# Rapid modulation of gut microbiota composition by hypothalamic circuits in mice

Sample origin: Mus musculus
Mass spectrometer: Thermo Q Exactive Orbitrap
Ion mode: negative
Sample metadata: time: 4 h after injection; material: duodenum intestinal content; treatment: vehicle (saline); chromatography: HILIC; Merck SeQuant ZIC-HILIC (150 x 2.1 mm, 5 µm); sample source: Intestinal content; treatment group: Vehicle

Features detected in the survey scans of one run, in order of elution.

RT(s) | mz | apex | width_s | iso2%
1370 | 94.012 | 7.4e4 | 192 | -
1370 | 192.856 | 4.4e4 | 68 | -
1370 | 118.024 | 4.1e4 | 45 | -
1373 | 265.951 | 5.8e4 | 186 | -
1373 | 170.885 | 5.2e4 | 100 | -
1373 | 88.989 | 4.6e4 | 35 | -
1373 | 217.878 | 4.0e4 | 45 | -
1376 | 125.026 | 6.8e4 | 183 | -
1376 | 248.887 | 4.6e4 | 90 | -
1376 | 155.047 | 3.7e4 | 19 | -
1380 | 90.981 | 4.7e5 | 45 | -
1380 | 103.041 | 1.2e5 | 571 | -
1380 | 143.072 | 2.8e4 | 29 | -
1383 | 174.003 | 3.1e5 | 331 | -
1383 | 116.930 | 1.4e5 | 45 | -
1383 | 122.026 | 1.3e5 | 545 | -
1383 | 225.000 | 7.9e4 | 87 | -
1383 | 178.921 | 5.5e4 | 119 | -
1383 | 114.991 | 4.9e4 | 109 | -
1383 | 292.987 | 4.5e4 | 54 | -
1383 | 206.922 | 4.0e4 | 84 | -
1383 | 172.942 | 3.6e4 | 55 | -
1383 | 229.156 | 3.5e4 | 29 | -
1386 | 213.912 | 6.0e4 | 80 | -
1386 | 88.005 | 5.3e4 | 22 | -
1386 | 255.922 | 4.2e4 | 26 | -
1386 | 159.987 | 4.2e4 | 109 | -
1386 | 82.947 | 3.7e4 | 90 | -
1386 | 170.834 | 3.7e4 | 22 | -
1386 | 257.919 | 2.8e4 | 29 | -
1389 | 228.999 | 1.8e5 | 54 | -
1389 | 140.037 | 4.8e4 | 58 | -
1389 | 130.993 | 3.4e4 | 32 | -
1389 | 179.904 | 3.2e4 | 58 | -
1392 | 135.922 | 5.5e4 | 100 | -
1392 | 238.932 | 4.8e4 | 151 | -
1392 | 304.236 | 3.6e4 | 32 | -
1392 | 219.846 | 3.5e4 | 38 | -
1392 | 214.954 | 3.2e4 | 48 | -
1396 | 130.089 | 4.2e5 | 13 | -
1396 | 180.974 | 1.8e5 | 347 | -
1396 | 96.961 | 6.5e4 | 19 | -
1396 | 91.991 | 6.1e4 | 35 | -
1396 | 94.926 | 5.0e4 | 29 | -
1396 | 218.983 | 3.6e4 | 38 | -
1399 | 257.819 | 2.7e5 | 93 | -
1399 | 107.995 | 5.9e4 | 67 | -
1399 | 173.094 | 5.8e4 | 106 | -
1399 | 187.099 | 5.8e4 | 77 | -
1399 | 171.079 | 5.3e4 | 77 | -
1399 | 173.966 | 5.0e4 | 42 | -
1399 | 84.991 | 4.6e4 | 48 | -
1399 | 311.223 | 3.7e4 | 42 | -
1399 | 160.063 | 3.3e4 | 48 | -
1399 | 160.898 | 2.8e4 | 26 | -
1402 | 146.973 | 6.0e4 | 74 | -
1402 | 126.021 | 5.5e4 | 16 | -
1402 | 191.863 | 4.4e4 | 48 | -
1402 | 62.985 | 3.7e4 | 45 | -
1405 | 194.083 | 6.1e4 | 196 | -
1405 | 155.875 | 4.2e4 | 38 | -
1408 | 91.023 | 9.5e4 | 22 | -
1408 | 182.999 | 7.2e4 | 22 | -
1408 | 199.806 | 6.7e4 | 55 | -
1408 | 142.997 | 4.4e4 | 22 | -
1408 | 185.058 | 3.8e4 | 64 | -
1415 | 185.846 | 3.3e4 | 26 | -
1418 | 88.989 | 5.0e4 | 26 | -
1418 | 265.877 | 3.4e4 | 26 | -
1418 | 174.042 | 2.6e4 | 48 | -
1421 | 194.925 | 1.8e5 | 54 | -
1421 | 217.878 | 3.5e4 | 35 | -
1424 | 224.042 | 4.5e4 | 45 | -
1424 | 467.302 | 4.3e4 | 145 | -
1428 | 91.026 | 1.5e5 | 13 | -
1428 | 146.925 | 1.2e5 | 70 | -
1428 | 260.916 | 1.0e5 | 42 | -
1431 | 209.920 | 1.1e5 | 48 | -
1431 | 92.011 | 1.0e5 | 167 | -
1431 | 228.905 | 7.3e4 | 71 | -
1431 | 115.005 | 5.2e4 | 64 | -
1431 | 248.887 | 2.6e4 | 19 | -
1434 | 190.950 | 5.3e4 | 35 | -
1434 | 84.944 | 5.2e4 | 58 | -
1434 | 262.911 | 3.6e4 | 83 | -
1437 | 245.895 | 5.7e5 | 253 | -
1437 | 192.930 | 3.9e5 | 54 | -
1437 | 226.910 | 1.7e5 | 48 | -
1437 | 90.911 | 3.7e4 | 38 | -
1437 | 141.032 | 3.7e4 | 19 | -
1437 | 132.068 | 3.6e4 | 42 | -
1437 | 210.932 | 3.4e4 | 35 | -
1440 | 68.996 | 3.4e5 | 74 | -
1440 | 113.001 | 5.9e4 | 38 | -
1440 | 136.896 | 5.2e4 | 109 | -
1440 | 277.906 | 5.1e4 | 42 | -
1440 | 177.041 | 3.8e4 | 26 | -
1444 | 228.065 | 4.1e4 | 32 | -
1444 | 159.067 | 4.0e4 | 58 | -
1447 | 91.027 | 4.8e5 | 64 | -
1447 | 213.917 | 3.9e4 | 38 | -
1450 | 328.904 | 5.0e4 | 38 | -
1450 | 115.016 | 3.8e4 | 109 | -
1450 | 182.921 | 3.2e4 | 45 | -
1453 | 112.042 | 4.1e4 | 38 | -
1453 | 143.072 | 4.1e4 | 35 | -
1453 | 132.031 | 3.0e4 | 22 | -
1453 | 140.037 | 3.0e4 | 19 | -
1456 | 187.870 | 9.5e4 | 93 | -
1456 | 247.892 | 8.7e4 | 96 | -
1456 | 94.973 | 6.8e4 | 192 | -
1456 | 192.856 | 4.6e4 | 29 | -
1456 | 188.859 | 4.5e4 | 215 | -
1456 | 207.837 | 4.1e4 | 26 | -
1460 | 139.005 | 2.9e4 | 48 | -
1463 | 148.920 | 4.0e4 | 54 | -
1463 | 163.915 | 3.7e4 | 26 | -
1466 | 90.982 | 4.3e5 | 13 | -
1466 | 228.999 | 1.9e5 | 32 | -
1466 | 143.036 | 3.6e4 | 26 | -
1466 | 152.997 | 3.5e4 | 45 | -
1469 | 91.014 | 1.8e5 | 38 | -
1469 | 92.011 | 1.1e5 | 45 | -
1469 | 90.988 | 1.0e5 | 35 | -
1469 | 190.019 | 4.5e4 | 42 | -
1469 | 88.005 | 4.1e4 | 51 | -
1469 | 177.041 | 3.7e4 | 51 | -
1473 | 211.914 | 1.0e5 | 173 | -
1473 | 164.958 | 4.4e4 | 51 | -
1473 | 239.078 | 4.3e4 | 22 | -
1473 | 214.892 | 4.2e4 | 16 | -
1473 | 325.239 | 3.8e4 | 70 | -
1473 | 295.228 | 3.7e4 | 22 | -
1476 | 83.026 | 1.4e5 | 74 | -
1476 | 265.851 | 4.0e4 | 16 | -
1476 | 62.985 | 3.4e4 | 29 | -
1476 | 241.990 | 2.9e4 | 42 | -
1479 | 137.037 | 6.0e4 | 67 | -
1479 | 91.024 | 5.1e4 | 80 | -
1479 | 173.058 | 4.2e4 | 19 | -
1479 | 142.997 | 3.5e4 | 32 | -
1479 | 172.987 | 3.4e4 | 26 | -
1479 | 281.249 | 2.9e4 | 26 | -
1482 | 157.013 | 3.5e5 | 424 | -
1482 | 209.950 | 1.5e5 | 170 | -
1482 | 82.947 | 6.0e4 | 45 | -
1482 | 217.878 | 5.8e4 | 22 | -
1482 | 138.861 | 3.6e4 | 218 | -
1482 | 173.010 | 3.6e4 | 22 | -
1482 | 211.947 | 3.3e4 | 48 | -
1485 | 90.982 | 4.2e5 | 10 | -
1485 | 91.029 | 9.7e4 | 16 | -
1485 | 165.057 | 2.8e4 | 26 | -
1489 | 189.932 | 1.0e5 | 247 | -
1489 | 92.011 | 9.0e4 | 32 | -
1489 | 84.944 | 3.8e4 | 22 | -
1492 | 91.991 | 7.2e4 | 58 | -
1492 | 269.088 | 2.6e4 | 32 | -
1495 | 210.951 | 4.0e4 | 26 | -
1498 | 90.981 | 4.2e5 | 19 | -
1501 | 222.830 | 4.1e4 | 45 | -
1501 | 221.843 | 4.0e4 | 67 | -
1501 | 62.985 | 3.9e4 | 16 | -
1505 | 161.877 | 7.1e5 | 437 | -
1505 | 122.896 | 2.8e5 | 83 | -
1505 | 192.856 | 3.5e4 | 19 | -
1508 | 91.028 | 4.0e5 | 45 | -
1508 | 164.958 | 4.1e4 | 29 | -
1511 | 189.871 | 6.1e4 | 257 | -
1511 | 188.934 | 5.0e4 | 32 | -
1514 | 189.866 | 1.4e5 | 19 | -
1514 | 90.983 | 1.0e5 | 13 | -
1514 | 191.863 | 5.3e4 | 118 | -
1514 | 143.036 | 4.0e4 | 32 | -
1514 | 325.239 | 3.5e4 | 29 | -
1517 | 168.888 | 2.3e5 | 199 | -
1517 | 190.019 | 3.0e4 | 35 | -
1517 | 243.062 | 3.0e4 | 26 | -
1521 | 182.981 | 9.8e4 | 38 | -
1521 | 91.022 | 6.4e4 | 86 | -
1521 | 467.301 | 5.6e4 | 99 | -
1521 | 235.926 | 5.0e4 | 83 | -
1521 | 68.994 | 4.3e4 | 118 | -
1521 | 162.895 | 3.6e4 | 22 | -
1524 | 84.944 | 4.6e4 | 35 | -
1524 | 137.919 | 2.3e4 | 45 | -
1527 | 91.028 | 3.6e5 | 19 | -
1527 | 91.015 | 1.5e5 | 16 | -
1527 | 174.830 | 4.9e4 | 48 | -
1527 | 160.041 | 4.1e4 | 19 | -
1530 | 326.903 | 5.9e4 | 90 | -
1530 | 253.827 | 4.8e4 | 26 | -
1530 | 142.997 | 3.4e4 | 26 | -
1533 | 185.867 | 9.1e5 | 279 | -
1533 | 91.027 | 3.8e5 | 16 | -
1533 | 224.909 | 1.4e5 | 173 | -
1533 | 197.853 | 9.4e4 | 83 | -
1533 | 199.850 | 5.7e4 | 61 | -
1533 | 226.065 | 4.5e4 | 83 | -
1533 | 182.922 | 3.4e4 | 35 | -
1533 | 192.067 | 2.8e4 | 42 | -
1537 | 186.898 | 3.8e5 | 221 | -
1537 | 190.860 | 2.1e5 | 250 | -
1537 | 128.879 | 5.6e4 | 106 | -
1537 | 265.877 | 5.4e4 | 115 | -
1537 | 292.896 | 5.1e4 | 38 | -
1537 | 132.068 | 4.7e4 | 125 | -
1537 | 121.006 | 4.2e4 | 26 | -
1537 | 137.047 | 3.9e4 | 38 | -
1537 | 144.047 | 3.8e4 | 58 | -
1540 | 68.996 | 4.6e5 | 80 | -
1540 | 155.875 | 6.7e4 | 45 | -
1540 | 160.836 | 4.4e4 | 61 | -
1540 | 84.010 | 3.9e4 | 22 | -
1543 | 197.890 | 1.9e5 | 212 | -
1549 | 239.904 | 7.9e4 | 102 | -
1553 | 143.866 | 3.0e5 | 260 | -
1553 | 122.896 | 2.5e5 | 138 | -
1553 | 90.980 | 2.2e5 | 13 | -
1553 | 213.884 | 1.9e5 | 193 | -
1553 | 170.834 | 1.7e5 | 119 | -
1553 | 172.831 | 1.0e5 | 103 | -
1553 | 118.932 | 5.7e4 | 54 | -
1553 | 164.833 | 3.9e4 | 22 | -
1553 | 164.958 | 3.8e4 | 54 | -
1553 | 153.032 | 2.4e4 | 19 | -
1556 | 102.021 | 2.2e5 | 13 | -
1556 | 116.037 | 2.1e5 | 19 | -
1556 | 145.063 | 2.1e5 | 167 | -
1556 | 158.083 | 1.1e5 | 32 | -
1556 | 182.997 | 1.0e5 | 192 | -
1556 | 124.042 | 9.1e4 | 48 | -
1556 | 171.079 | 7.1e4 | 135 | -
1556 | 214.892 | 6.8e4 | 74 | -
1556 | 91.991 | 6.5e4 | 116 | -
1556 | 187.099 | 6.5e4 | 96 | -
1556 | 178.921 | 5.5e4 | 160 | -
1556 | 214.954 | 5.3e4 | 106 | -
1556 | 192.856 | 5.2e4 | 113 | -
1556 | 154.929 | 3.7e4 | 109 | -
1559 | 187.935 | 6.6e4 | 141 | -
1559 | 92.035 | 6.2e4 | 138 | -
1559 | 113.056 | 5.8e4 | 42 | -
1559 | 299.931 | 2.7e4 | 29 | -
1562 | 68.996 | 4.8e5 | 16 | -
1562 | 212.885 | 3.6e5 | 218 | -
1562 | 163.874 | 1.2e5 | 237 | -
1562 | 168.837 | 1.2e5 | 119 | -
1562 | 240.911 | 9.5e4 | 122 | -
1562 | 91.022 | 7.3e4 | 55 | -
1562 | 195.856 | 6.9e4 | 141 | -
1562 | 193.855 | 4.4e4 | 19 | -
1562 | 159.846 | 3.9e4 | 22 | -
1562 | 138.861 | 3.9e4 | 164 | -
1562 | 346.056 | 3.2e4 | 32 | -
1565 | 132.869 | 6.0e5 | 548 | -
1565 | 248.887 | 6.3e4 | 102 | -
1565 | 192.067 | 4.0e4 | 71 | -
1565 | 160.880 | 3.0e4 | 48 | -
1569 | 91.027 | 4.4e5 | 35 | -
1569 | 90.981 | 3.9e5 | 45 | -
1569 | 104.036 | 8.0e4 | 87 | -
1569 | 136.036 | 6.8e4 | 301 | -
1569 | 148.981 | 5.6e4 | 180 | -
1569 | 143.036 | 4.9e4 | 35 | -
1569 | 163.909 | 4.7e4 | 16 | -
1569 | 295.228 | 4.6e4 | 80 | -
1569 | 162.833 | 4.3e4 | 22 | -
1569 | 182.923 | 4.0e4 | 61 | -
1569 | 390.854 | 3.6e4 | 22 | -
1569 | 282.841 | 3.6e4 | 22 | -
1569 | 181.038 | 3.4e4 | 48 | -
1572 | 129.977 | 9.0e5 | 690 | -
1572 | 158.848 | 4.6e5 | 336 | -
1572 | 197.964 | 1.6e5 | 366 | -
1572 | 188.896 | 1.3e5 | 170 | -
1572 | 90.988 | 7.1e4 | 55 | -
1572 | 146.973 | 6.8e4 | 170 | -
1572 | 235.927 | 5.2e4 | 67 | -
1572 | 325.238 | 4.4e4 | 42 | -
1572 | 272.912 | 3.4e4 | 74 | -
1572 | 163.930 | 3.3e4 | 64 | -
1575 | 401.291 | 5.1e4 | 48 | -
1575 | 137.047 | 3.9e4 | 16 | -
1575 | 153.901 | 3.6e4 | 38 | -
1575 | 180.067 | 2.8e4 | 22 | -
1578 | 180.901 | 1.6e5 | 256 | -
1578 | 63.993 | 8.8e4 | 61 | -
1578 | 165.838 | 6.6e4 | 83 | -
1578 | 73.971 | 3.2e4 | 19 | -
1581 | 182.986 | 3.9e5 | 35 | -
1581 | 72.993 | 6.6e4 | 125 | -
1581 | 128.039 | 4.9e4 | 19 | -
1581 | 132.031 | 4.3e4 | 102 | -
1581 | 185.094 | 3.7e4 | 16 | -
1585 | 90.994 | 1.5e5 | 42 | -
1585 | 267.848 | 6.1e4 | 135 | -
1585 | 125.874 | 5.5e4 | 218 | -
1585 | 238.932 | 5.1e4 | 74 | -
1585 | 152.997 | 3.5e4 | 19 | -
1588 | 182.998 | 1.6e5 | 151 | -
1588 | 92.011 | 1.0e5 | 119 | -
1588 | 112.042 | 4.0e4 | 19 | -
1588 | 236.954 | 3.6e4 | 16 | -
1588 | 135.052 | 2.8e4 | 61 | -
1591 | 188.862 | 3.6e5 | 253 | -
1591 | 146.984 | 1.2e5 | 154 | -
1591 | 124.892 | 1.0e5 | 109 | -
1591 | 187.853 | 9.0e4 | 81 | -
1591 | 213.917 | 6.9e4 | 125 | -
1591 | 159.067 | 4.4e4 | 74 | -
1591 | 280.854 | 3.1e4 | 38 | -
1594 | 315.834 | 1.4e5 | 96 | -
1594 | 182.978 | 7.3e4 | 42 | -
1594 | 217.878 | 7.1e4 | 87 | -
1594 | 265.950 | 3.8e4 | 26 | -
1594 | 162.057 | 3.2e4 | 19 | -
1594 | 220.927 | 3.1e4 | 29 | -
1594 | 160.041 | 2.8e4 | 29 | -
1598 | 265.851 | 1.0e5 | 42 | -
1598 | 261.813 | 5.0e4 | 55 | -
1598 | 284.838 | 4.0e4 | 32 | -
1598 | 173.094 | 3.9e4 | 35 | -
1598 | 175.982 | 3.6e4 | 93 | -
1598 | 155.000 | 3.0e4 | 23 | -
1601 | 160.836 | 3.8e4 | 19 | -
1604 | 113.056 | 5.1e4 | 16 | -
1607 | 68.996 | 6.1e5 | 48 | -
1607 | 90.997 | 1.5e5 | 36 | -
1607 | 139.874 | 5.5e4 | 151 | -
1607 | 316.912 | 3.5e4 | 13 | -
1610 | 141.869 | 4.5e5 | 263 | -
1610 | 90.981 | 3.4e5 | 61 | -
1610 | 182.997 | 1.9e5 | 77 | -
1610 | 181.948 | 7.6e4 | 93 | -
1610 | 194.104 | 7.1e4 | 157 | -
1610 | 403.307 | 5.4e4 | 199 | -
1610 | 117.930 | 3.4e4 | 45 | -
1614 | 215.881 | 1.9e5 | 199 | -
1614 | 317.830 | 1.2e5 | 55 | -
1614 | 187.871 | 1.1e5 | 77 | -
1614 | 170.885 | 9.6e4 | 23 | -
1614 | 146.961 | 8.7e4 | 96 | -
1614 | 195.907 | 7.5e4 | 35 | -
1614 | 213.917 | 4.2e4 | 51 | -
1614 | 325.239 | 4.2e4 | 212 | -
1614 | 459.857 | 3.9e4 | 35 | -
1614 | 157.972 | 3.8e4 | 19 | -
1614 | 255.922 | 3.3e4 | 32 | -
1614 | 282.841 | 3.2e4 | 48 | -
1614 | 73.971 | 2.9e4 | 23 | -
1617 | 116.930 | 2.0e5 | 212 | -
1617 | 157.884 | 9.0e4 | 61 | -
1617 | 145.951 | 8.1e4 | 109 | -
1617 | 187.869 | 6.7e4 | 35 | -
1617 | 194.083 | 5.8e4 | 145 | -
1617 | 145.863 | 5.8e4 | 199 | -
1617 | 115.016 | 5.1e4 | 19 | -
1617 | 112.042 | 4.1e4 | 189 | -
1617 | 68.994 | 4.1e4 | 61 | -
1617 | 299.931 | 3.9e4 | 26 | -
1620 | 235.954 | 3.9e5 | 144 | -
1620 | 219.846 | 1.0e5 | 208 | -
1620 | 187.873 | 7.3e4 | 61 | -
1620 | 156.006 | 4.6e4 | 48 | -
1620 | 432.839 | 4.2e4 | 71 | -
1620 | 144.047 | 4.1e4 | 52 | -
1620 | 245.903 | 3.5e4 | 26 | -
1620 | 183.057 | 3.4e4 | 19 | -
1623 | 240.902 | 1.0e5 | 167 | -
1623 | 142.983 | 6.1e4 | 189 | -
1623 | 91.021 | 5.4e4 | 61 | -
1623 | 113.026 | 5.1e4 | 45 | -
1623 | 100.934 | 4.9e4 | 68 | -
1623 | 160.836 | 4.7e4 | 19 | -
1627 | 146.925 | 5.1e4 | 48 | -
1627 | 338.813 | 3.9e4 | 90 | -
1627 | 181.901 | 3.1e4 | 19 | -
1630 | 182.982 | 2.6e5 | 80 | -
1630 | 289.902 | 2.4e5 | 189 | -
1630 | 172.959 | 1.1e5 | 132 | -
1630 | 159.973 | 9.4e4 | 221 | -
1630 | 246.988 | 8.7e4 | 71 | -
1630 | 232.932 | 7.1e4 | 173 | -
1630 | 349.858 | 7.0e4 | 157 | -
1630 | 265.912 | 4.5e4 | 74 | -
1630 | 214.954 | 4.2e4 | 42 | -
1630 | 162.057 | 4.0e4 | 195 | -
1633 | 208.935 | 2.7e5 | 173 | -
1633 | 417.873 | 7.2e4 | 71 | -
1633 | 199.888 | 6.4e4 | 225 | -
1633 | 183.849 | 4.3e4 | 51 | -
1633 | 128.034 | 4.2e4 | 32 | -
1633 | 166.016 | 2.8e4 | 29 | -
1636 | 218.877 | 2.2e5 | 173 | -
1636 | 332.895 | 1.5e5 | 154 | -
1636 | 400.279 | 6.4e4 | 64 | -
1636 | 307.873 | 4.9e4 | 45 | -
1636 | 236.005 | 3.5e4 | 52 | -
1636 | 165.907 | 3.3e4 | 29 | -
